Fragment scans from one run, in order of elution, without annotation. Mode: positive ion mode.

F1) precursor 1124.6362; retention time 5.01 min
[342.181,95]
[344.182,100]
[455.264,101]
[456.269,39]
[472.240,103]
[583.325,368]
[584.328,116]
[653.404,84]
[654.409,45]
[682.395,51]
[781.464,520]
[782.466,234]
[783.467,53]
[827.428,40]
[926.502,1000]
[927.505,495]
[928.504,120]
[1124.631,925]

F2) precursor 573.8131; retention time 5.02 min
[120.081,235]
[171.148,675]
[199.108,287]
[199.144,327]
[217.132,464]
[227.102,648]
[229.117,164]
[245.125,381]
[342.180,328]
[344.182,391]
[426.218,595]
[427.273,189]
[455.265,441]
[456.263,188]
[472.293,235]
[474.744,1000]
[475.247,496]
[475.748,230]

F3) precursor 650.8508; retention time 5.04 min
[136.076,50]
[155.078,99]
[173.127,245]
[183.145,85]
[201.123,441]
[213.085,129]
[217.136,64]
[230.112,1000]
[231.117,92]
[235.145,69]
[245.127,88]
[300.192,259]
[337.220,311]
[365.218,256]
[397.240,53]
[581.344,64]
[594.323,130]
[609.342,82]

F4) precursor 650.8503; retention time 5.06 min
[133.061,74]
[155.080,134]
[173.127,282]
[183.148,101]
[201.122,483]
[213.086,170]
[217.134,109]
[230.113,1000]
[231.116,118]
[245.127,172]
[252.136,116]
[255.171,52]
[300.190,152]
[337.223,302]
[338.226,64]
[365.214,161]
[594.327,124]
[609.343,79]

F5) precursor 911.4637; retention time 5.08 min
[114.105,42]
[229.150,54]
[230.112,53]
[244.130,63]
[314.169,53]
[344.177,40]
[425.701,40]
[428.200,65]
[513.222,49]
[527.260,58]
[583.263,57]
[656.265,41]
[675.277,40]
[679.704,41]
[798.389,56]
[799.389,45]
[908.411,44]
[911.472,1000]

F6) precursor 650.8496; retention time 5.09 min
[133.060,156]
[155.087,160]
[173.128,346]
[183.147,352]
[184.150,166]
[201.122,648]
[213.087,344]
[214.091,154]
[217.132,118]
[230.113,1000]
[231.114,211]
[245.118,168]
[252.137,318]
[300.188,310]
[337.219,584]
[365.221,239]
[594.322,148]
[609.331,136]

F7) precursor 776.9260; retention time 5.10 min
[120.076,84]
[169.133,83]
[197.126,84]
[230.112,223]
[245.113,1000]
[246.114,160]
[331.154,172]
[395.260,112]
[397.241,87]
[455.263,147]
[555.321,83]
[583.328,391]
[584.330,149]
[624.372,81]
[626.349,88]
[707.414,121]
[725.412,301]
[726.434,112]

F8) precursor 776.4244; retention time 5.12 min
[169.129,82]
[197.124,107]
[217.131,74]
[230.111,184]
[245.112,1000]
[296.195,120]
[298.173,81]
[331.159,107]
[355.161,82]
[395.263,102]
[455.266,140]
[472.286,72]
[496.309,90]
[583.324,319]
[626.353,77]
[707.414,75]
[725.418,119]
[726.420,101]

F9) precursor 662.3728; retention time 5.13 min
[148.060,78]
[171.145,59]
[195.110,71]
[197.128,56]
[245.113,1000]
[246.119,110]
[296.196,61]
[297.189,67]
[298.175,132]
[314.188,58]
[342.176,120]
[355.161,74]
[369.255,60]
[395.260,69]
[397.242,155]
[455.265,126]
[496.311,227]
[583.324,271]

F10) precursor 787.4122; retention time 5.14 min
[213.114,125]
[229.157,189]
[230.112,605]
[245.112,1000]
[246.112,167]
[287.130,127]
[296.201,164]
[331.157,228]
[395.260,124]
[397.246,120]
[496.309,210]
[527.272,166]
[583.319,362]
[584.336,171]
[627.355,123]
[644.011,125]
[725.434,165]
[726.407,132]

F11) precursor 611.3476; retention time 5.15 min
[120.080,68]
[126.052,62]
[169.133,242]
[197.127,318]
[209.091,72]
[245.111,1000]
[246.117,127]
[296.195,214]
[297.200,71]
[342.181,202]
[393.244,76]
[395.260,107]
[427.267,66]
[455.267,131]
[472.285,73]
[492.314,83]
[583.318,160]
[584.329,89]

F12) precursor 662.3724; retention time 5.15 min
[101.070,85]
[197.125,123]
[199.109,97]
[245.112,1000]
[246.116,126]
[296.195,72]
[297.190,91]
[298.175,285]
[342.178,216]
[355.159,104]
[397.241,246]
[398.240,84]
[455.267,153]
[456.276,82]
[496.315,172]
[497.315,94]
[555.328,73]
[583.324,293]

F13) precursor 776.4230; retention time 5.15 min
[197.122,132]
[230.113,150]
[245.111,1000]
[246.114,180]
[296.196,162]
[331.158,116]
[342.182,114]
[355.159,83]
[395.256,85]
[428.210,108]
[455.266,170]
[486.262,87]
[583.319,194]
[584.319,95]
[608.341,105]
[626.348,119]
[707.409,95]
[725.417,140]

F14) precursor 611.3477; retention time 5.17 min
[120.080,99]
[148.059,61]
[169.130,148]
[170.132,69]
[195.111,96]
[197.126,302]
[201.124,95]
[212.108,62]
[227.103,60]
[245.110,1000]
[246.119,88]
[296.194,219]
[342.173,140]
[344.180,56]
[395.266,65]
[456.265,68]
[583.313,121]
[584.319,60]

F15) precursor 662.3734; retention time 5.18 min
[86.096,159]
[183.146,142]
[199.114,141]
[201.123,174]
[227.102,140]
[229.151,142]
[244.127,307]
[245.109,1000]
[297.186,206]
[298.177,181]
[358.211,130]
[397.245,352]
[398.248,154]
[427.271,189]
[455.259,236]
[496.306,292]
[583.325,373]
[622.026,143]

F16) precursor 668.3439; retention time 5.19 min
[183.145,53]
[187.066,48]
[209.092,44]
[213.085,96]
[215.143,58]
[229.153,119]
[244.127,159]
[245.111,65]
[298.175,61]
[326.201,46]
[341.177,182]
[342.191,42]
[359.216,44]
[405.217,46]
[444.214,44]
[540.009,86]
[622.029,1000]
[623.024,230]

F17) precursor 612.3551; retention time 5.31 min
[120.077,514]
[171.147,959]
[197.128,379]
[199.103,294]
[199.144,1000]
[200.143,279]
[209.094,219]
[217.131,519]
[227.100,582]
[229.117,377]
[245.123,448]
[342.181,503]
[344.182,971]
[358.210,383]
[427.267,344]
[455.265,533]
[583.321,934]
[584.332,335]

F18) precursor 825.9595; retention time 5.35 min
[199.108,200]
[227.101,751]
[230.108,373]
[296.193,316]
[331.160,215]
[344.180,1000]
[345.179,278]
[395.263,170]
[427.266,161]
[430.226,184]
[455.263,176]
[583.322,641]
[584.330,294]
[608.343,169]
[626.349,230]
[707.409,277]
[725.421,420]
[726.424,259]

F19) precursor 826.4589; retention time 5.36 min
[197.125,202]
[199.106,298]
[227.103,476]
[230.113,527]
[296.197,380]
[331.159,291]
[342.180,174]
[344.181,1000]
[345.183,213]
[395.273,190]
[472.291,178]
[496.315,260]
[583.326,862]
[584.327,411]
[626.350,258]
[707.411,428]
[725.419,677]
[726.422,278]

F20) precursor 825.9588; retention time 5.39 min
[197.128,232]
[227.102,223]
[229.119,274]
[230.113,471]
[296.195,318]
[298.175,127]
[331.157,308]
[344.181,1000]
[345.184,129]
[430.231,128]
[455.261,162]
[583.323,597]
[584.329,189]
[608.338,128]
[626.353,152]
[707.410,204]
[725.422,365]
[726.424,165]

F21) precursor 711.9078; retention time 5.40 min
[120.081,97]
[197.126,137]
[199.107,407]
[227.102,469]
[229.117,160]
[230.112,117]
[297.186,90]
[298.174,164]
[342.179,131]
[344.181,1000]
[345.183,126]
[358.219,85]
[397.244,311]
[455.261,217]
[472.296,108]
[496.321,340]
[583.328,264]
[622.031,116]

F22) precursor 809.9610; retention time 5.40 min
[84.080,45]
[186.070,43]
[195.112,62]
[200.133,91]
[202.152,45]
[211.139,55]
[263.138,353]
[283.088,59]
[300.261,44]
[308.192,101]
[360.193,1000]
[361.167,93]
[361.196,196]
[383.135,44]
[539.355,56]
[638.354,107]
[639.366,86]
[644.008,62]

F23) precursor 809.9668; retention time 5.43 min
[215.115,60]
[229.156,66]
[244.135,60]
[263.138,479]
[264.139,158]
[308.190,59]
[329.365,52]
[360.191,1000]
[361.193,378]
[362.184,63]
[367.269,57]
[421.127,55]
[537.299,64]
[538.294,70]
[638.347,72]
[639.363,57]
[644.009,106]
[784.457,50]

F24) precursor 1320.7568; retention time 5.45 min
[296.194,81]
[342.168,106]
[344.180,84]
[367.268,71]
[395.271,76]
[455.264,82]
[492.332,123]
[538.305,84]
[583.328,143]
[849.495,79]
[849.534,112]
[849.576,115]
[926.504,498]
[927.504,146]
[928.490,73]
[977.595,198]
[978.595,107]
[1320.769,1000]

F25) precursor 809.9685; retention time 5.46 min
[98.072,48]
[200.141,75]
[228.134,43]
[229.152,57]
[263.137,275]
[264.138,60]
[296.192,49]
[359.714,43]
[360.149,78]
[360.191,1000]
[361.192,193]
[416.166,40]
[595.338,42]
[620.344,63]
[638.347,76]
[644.009,85]
[645.008,45]
[808.443,42]

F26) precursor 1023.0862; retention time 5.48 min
[197.127,75]
[229.156,85]
[244.127,47]
[263.136,125]
[314.199,49]
[340.134,47]
[360.189,1000]
[361.196,146]
[453.244,49]
[459.282,53]
[522.271,48]
[635.365,54]
[636.337,78]
[653.354,75]
[654.364,69]
[689.338,47]
[810.730,49]
[897.845,56]

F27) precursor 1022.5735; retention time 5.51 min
[229.151,58]
[263.137,165]
[316.198,46]
[340.160,42]
[360.191,1000]
[361.198,136]
[453.243,85]
[459.258,45]
[620.342,36]
[635.334,48]
[637.350,36]
[638.340,37]
[653.352,87]
[654.360,64]
[827.423,41]
[869.503,42]
[933.552,38]
[971.440,58]

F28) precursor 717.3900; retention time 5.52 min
[120.080,107]
[169.133,242]
[197.126,153]
[245.112,1000]
[310.137,332]
[342.185,155]
[344.178,111]
[381.209,330]
[409.208,610]
[410.208,164]
[455.261,344]
[472.294,124]
[480.288,120]
[508.277,276]
[509.275,179]
[583.322,455]
[584.320,152]
[607.344,135]

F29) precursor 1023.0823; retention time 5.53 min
[197.128,75]
[226.117,62]
[261.162,37]
[263.135,160]
[340.162,66]
[341.173,44]
[356.873,35]
[360.191,1000]
[361.193,217]
[453.251,40]
[496.303,35]
[635.346,55]
[638.350,32]
[653.352,115]
[730.671,31]
[826.706,33]
[885.659,33]
[1001.293,32]

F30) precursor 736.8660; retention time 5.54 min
[169.135,956]
[217.133,412]
[229.154,632]
[245.107,888]
[310.139,625]
[381.207,543]
[409.207,857]
[443.215,368]
[508.273,1000]
[509.269,548]
[583.327,553]
[600.303,445]
[600.803,503]
[607.345,377]
[614.313,407]
[622.025,405]
[630.308,503]
[630.827,443]

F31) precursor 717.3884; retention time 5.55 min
[169.131,391]
[195.111,92]
[197.126,122]
[217.134,87]
[245.112,1000]
[246.113,116]
[292.127,109]
[310.141,145]
[342.181,202]
[381.213,372]
[409.206,481]
[410.215,121]
[455.264,197]
[508.277,298]
[509.275,131]
[583.324,394]
[584.324,150]
[607.344,121]

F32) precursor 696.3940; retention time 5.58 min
[169.130,121]
[197.129,107]
[200.140,447]
[201.146,120]
[209.086,113]
[228.133,177]
[245.114,1000]
[246.122,124]
[308.199,120]
[342.185,281]
[358.213,147]
[426.269,106]
[427.271,187]
[455.260,138]
[472.286,107]
[583.321,372]
[584.330,164]
[638.349,122]

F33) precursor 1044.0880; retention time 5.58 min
[245.112,1000]
[246.115,201]
[342.181,70]
[355.160,135]
[356.138,56]
[373.169,50]
[455.266,138]
[472.290,65]
[555.331,49]
[583.326,310]
[584.321,119]
[585.334,59]
[638.342,71]
[827.436,391]
[828.432,298]
[829.453,58]
[1032.610,87]
[1033.605,56]

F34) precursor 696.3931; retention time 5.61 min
[120.080,140]
[155.118,99]
[195.112,86]
[200.138,432]
[217.128,96]
[228.134,110]
[245.113,1000]
[246.116,125]
[308.193,93]
[355.163,81]
[409.238,119]
[427.273,89]
[455.265,206]
[472.296,125]
[583.325,350]
[584.330,126]
[620.343,172]
[638.361,149]

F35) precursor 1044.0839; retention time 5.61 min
[209.092,48]
[245.112,1000]
[246.117,112]
[342.185,95]
[355.162,93]
[409.240,42]
[455.270,109]
[456.267,49]
[537.303,44]
[555.326,43]
[583.323,318]
[584.335,113]
[638.350,50]
[827.428,405]
[828.430,179]
[829.438,50]
[933.552,45]
[1032.626,103]

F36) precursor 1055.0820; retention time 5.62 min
[200.139,130]
[228.132,133]
[245.112,1000]
[246.115,173]
[583.325,233]
[584.328,198]
[818.951,137]
[818.980,155]
[827.433,330]
[828.441,292]
[830.456,102]
[941.011,363]
[941.531,428]
[942.013,135]
[942.057,98]
[942.493,116]
[1032.604,124]
[1055.083,186]

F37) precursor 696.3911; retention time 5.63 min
[120.078,184]
[195.112,135]
[200.137,570]
[201.140,156]
[217.139,163]
[228.130,191]
[245.112,1000]
[308.197,176]
[342.178,426]
[409.245,120]
[427.264,113]
[455.263,205]
[472.290,119]
[555.324,133]
[583.332,295]
[584.322,153]
[638.340,282]
[639.344,118]

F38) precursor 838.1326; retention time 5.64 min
[226.121,73]
[245.113,1000]
[246.118,112]
[340.160,207]
[342.180,194]
[427.268,76]
[453.246,167]
[455.261,206]
[472.291,82]
[583.323,221]
[584.327,125]
[636.333,84]
[638.353,130]
[653.366,255]
[821.417,119]
[822.442,89]
[827.429,109]
[828.425,97]

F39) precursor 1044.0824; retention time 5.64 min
[245.112,1000]
[246.116,156]
[247.111,44]
[342.181,87]
[355.161,55]
[427.274,43]
[455.266,76]
[472.287,63]
[583.324,441]
[584.331,80]
[638.357,45]
[827.430,387]
[828.436,185]
[865.474,99]
[926.488,53]
[933.537,50]
[1032.608,72]
[1033.613,86]

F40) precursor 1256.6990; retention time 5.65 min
[245.112,1000]
[340.164,130]
[342.182,173]
[373.170,111]
[453.239,149]
[455.266,236]
[522.273,109]
[583.319,454]
[584.331,208]
[635.353,125]
[653.362,708]
[654.352,144]
[682.398,133]
[827.427,872]
[828.435,567]
[829.436,168]
[926.492,99]
[1032.617,136]

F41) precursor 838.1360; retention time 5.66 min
[226.117,107]
[245.112,1000]
[246.114,102]
[340.160,166]
[342.180,141]
[355.161,65]
[427.273,69]
[453.244,116]
[455.268,156]
[472.289,81]
[583.326,328]
[584.325,123]
[625.359,56]
[638.353,141]
[653.361,176]
[654.359,78]
[821.418,62]
[827.430,119]

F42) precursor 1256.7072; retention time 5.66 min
[245.111,768]
[340.158,92]
[453.249,119]
[455.260,157]
[472.290,118]
[583.323,650]
[584.327,219]
[585.342,111]
[635.350,99]
[636.345,98]
[653.364,363]
[654.363,134]
[827.426,1000]
[828.438,590]
[829.442,156]
[926.494,111]
[927.508,102]
[1032.603,128]

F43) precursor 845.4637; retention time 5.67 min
[120.079,109]
[226.111,91]
[245.113,1000]
[340.159,129]
[355.155,95]
[395.262,80]
[425.243,70]
[453.245,185]
[455.266,109]
[472.292,107]
[522.260,68]
[583.322,210]
[584.329,70]
[635.354,85]
[638.354,77]
[653.358,164]
[827.431,99]
[843.397,376]

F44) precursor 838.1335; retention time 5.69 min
[226.117,145]
[245.112,1000]
[246.117,146]
[296.194,90]
[340.160,246]
[342.177,169]
[425.247,68]
[453.244,156]
[455.264,180]
[472.297,86]
[486.271,66]
[583.322,308]
[584.330,124]
[653.360,191]
[654.363,101]
[821.420,76]
[827.436,141]
[828.443,81]

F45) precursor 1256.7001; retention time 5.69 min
[226.117,81]
[245.113,876]
[246.117,113]
[340.158,100]
[342.184,139]
[355.163,84]
[373.171,91]
[453.243,115]
[455.264,178]
[583.318,468]
[584.325,258]
[636.334,88]
[653.361,451]
[654.357,248]
[827.432,1000]
[828.431,428]
[829.433,99]
[1032.607,122]

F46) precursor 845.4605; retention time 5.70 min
[169.130,124]
[226.121,181]
[245.114,1000]
[246.112,109]
[340.153,247]
[342.182,115]
[453.249,206]
[455.269,107]
[472.291,95]
[495.301,92]
[583.322,198]
[584.337,99]
[653.369,106]
[654.353,168]
[734.432,86]
[827.438,122]
[828.437,87]
[843.401,559]

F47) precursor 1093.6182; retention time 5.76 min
[199.106,60]
[227.102,223]
[229.117,84]
[343.182,66]
[344.179,1000]
[345.184,186]
[472.243,103]
[472.290,95]
[583.329,282]
[584.327,96]
[585.315,65]
[865.476,100]
[926.498,596]
[927.509,219]
[928.506,83]
[1025.562,71]
[1032.613,126]
[1033.604,78]

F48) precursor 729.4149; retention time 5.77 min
[199.105,454]
[200.139,939]
[201.136,204]
[217.136,158]
[227.103,527]
[229.118,222]
[245.127,303]
[308.194,185]
[342.179,235]
[344.180,1000]
[345.186,291]
[427.273,323]
[455.264,220]
[456.264,180]
[467.266,159]
[583.326,992]
[584.328,343]
[638.349,280]

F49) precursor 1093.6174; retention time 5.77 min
[227.101,219]
[247.125,80]
[326.175,50]
[344.180,1000]
[345.183,206]
[455.266,46]
[472.241,63]
[472.290,57]
[583.323,283]
[584.323,95]
[585.330,51]
[638.349,58]
[865.475,69]
[926.499,504]
[927.501,278]
[928.495,77]
[1032.608,89]
[1033.611,69]

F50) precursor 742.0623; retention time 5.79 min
[96.080,75]
[141.105,79]
[155.117,166]
[183.112,111]
[183.143,154]
[197.127,87]
[199.104,110]
[200.139,1000]
[201.143,100]
[211.143,178]
[228.133,107]
[229.112,79]
[230.158,74]
[312.190,129]
[633.668,75]
[666.016,306]
[666.355,385]
[666.685,169]

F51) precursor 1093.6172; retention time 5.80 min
[199.104,88]
[227.101,212]
[229.114,52]
[342.179,53]
[344.181,1000]
[345.182,176]
[454.230,48]
[455.268,88]
[472.239,77]
[583.324,269]
[584.325,51]
[638.354,78]
[865.483,55]
[926.495,485]
[927.502,256]
[928.505,98]
[1026.566,51]
[1032.609,78]

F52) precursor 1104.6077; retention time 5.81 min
[199.106,113]
[227.098,352]
[308.195,106]
[344.182,1000]
[345.182,283]
[472.240,130]
[472.287,93]
[583.335,351]
[818.955,115]
[909.461,97]
[926.503,419]
[927.505,234]
[990.547,228]
[991.044,329]
[991.558,220]
[992.057,97]
[1032.612,120]
[1104.608,309]

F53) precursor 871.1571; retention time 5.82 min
[199.106,163]
[226.116,129]
[227.100,379]
[229.118,117]
[340.161,216]
[342.179,168]
[344.180,1000]
[345.182,157]
[453.244,208]
[454.233,87]
[455.263,198]
[472.290,102]
[583.320,415]
[584.320,141]
[635.356,104]
[638.349,158]
[653.359,235]
[654.363,114]

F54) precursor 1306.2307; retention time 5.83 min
[227.103,244]
[229.118,75]
[344.179,1000]
[345.182,157]
[453.241,146]
[455.259,138]
[472.246,163]
[583.322,352]
[584.324,81]
[625.364,75]
[635.345,101]
[653.361,360]
[654.357,140]
[926.496,835]
[927.494,479]
[928.496,161]
[1026.566,74]
[1032.599,103]

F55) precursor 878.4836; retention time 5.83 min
[169.132,187]
[197.126,180]
[199.105,298]
[226.116,205]
[227.102,396]
[340.160,417]
[342.178,217]
[344.180,1000]
[345.188,196]
[425.249,156]
[453.249,200]
[454.249,210]
[455.266,260]
[583.328,451]
[584.321,175]
[638.349,245]
[653.363,454]
[654.363,157]

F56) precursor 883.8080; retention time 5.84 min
[173.126,397]
[199.105,228]
[226.116,571]
[227.101,637]
[247.125,306]
[340.160,1000]
[344.179,998]
[345.187,200]
[425.246,263]
[426.249,202]
[453.247,560]
[454.245,199]
[583.319,232]
[653.359,325]
[816.758,370]
[817.102,480]
[817.418,271]
[817.760,211]

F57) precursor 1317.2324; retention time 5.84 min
[227.100,161]
[340.156,205]
[344.180,1000]
[345.180,252]
[453.239,258]
[455.224,165]
[583.322,451]
[635.355,223]
[636.337,234]
[653.365,678]
[654.360,336]
[675.353,326]
[926.498,942]
[927.496,553]
[928.491,170]
[948.496,168]
[1217.158,171]
[1317.226,629]

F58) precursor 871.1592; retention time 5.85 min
[197.128,134]
[199.106,181]
[226.116,209]
[227.102,368]
[229.116,104]
[296.195,105]
[340.160,187]
[342.182,182]
[344.180,1000]
[345.181,130]
[453.244,201]
[455.264,158]
[583.323,462]
[584.325,151]
[636.333,113]
[638.349,166]
[653.365,218]
[654.365,103]

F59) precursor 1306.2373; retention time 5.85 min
[227.103,100]
[229.117,95]
[342.177,81]
[344.181,1000]
[345.187,178]
[454.236,108]
[472.242,139]
[583.322,341]
[584.324,165]
[636.329,101]
[653.365,485]
[654.372,207]
[926.503,875]
[927.510,467]
[928.515,170]
[1025.573,119]
[1026.574,86]
[1032.594,128]

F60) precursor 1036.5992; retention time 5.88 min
[101.069,81]
[227.097,127]
[229.151,82]
[247.129,96]
[342.190,157]
[344.184,1000]
[345.187,283]
[454.228,107]
[455.263,214]
[472.251,82]
[472.289,129]
[583.318,217]
[584.326,238]
[638.335,80]
[798.676,81]
[926.496,258]
[927.491,103]
[1033.466,77]

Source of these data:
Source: Staphylococcus aureus
Acquired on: impact
Study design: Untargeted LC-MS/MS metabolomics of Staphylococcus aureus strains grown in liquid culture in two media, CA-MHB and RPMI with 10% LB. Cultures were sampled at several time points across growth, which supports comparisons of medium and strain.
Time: 2.25 h
Medium: RPMI + 10% LB
Strain: D712
Method: positive polarity, MS2
Data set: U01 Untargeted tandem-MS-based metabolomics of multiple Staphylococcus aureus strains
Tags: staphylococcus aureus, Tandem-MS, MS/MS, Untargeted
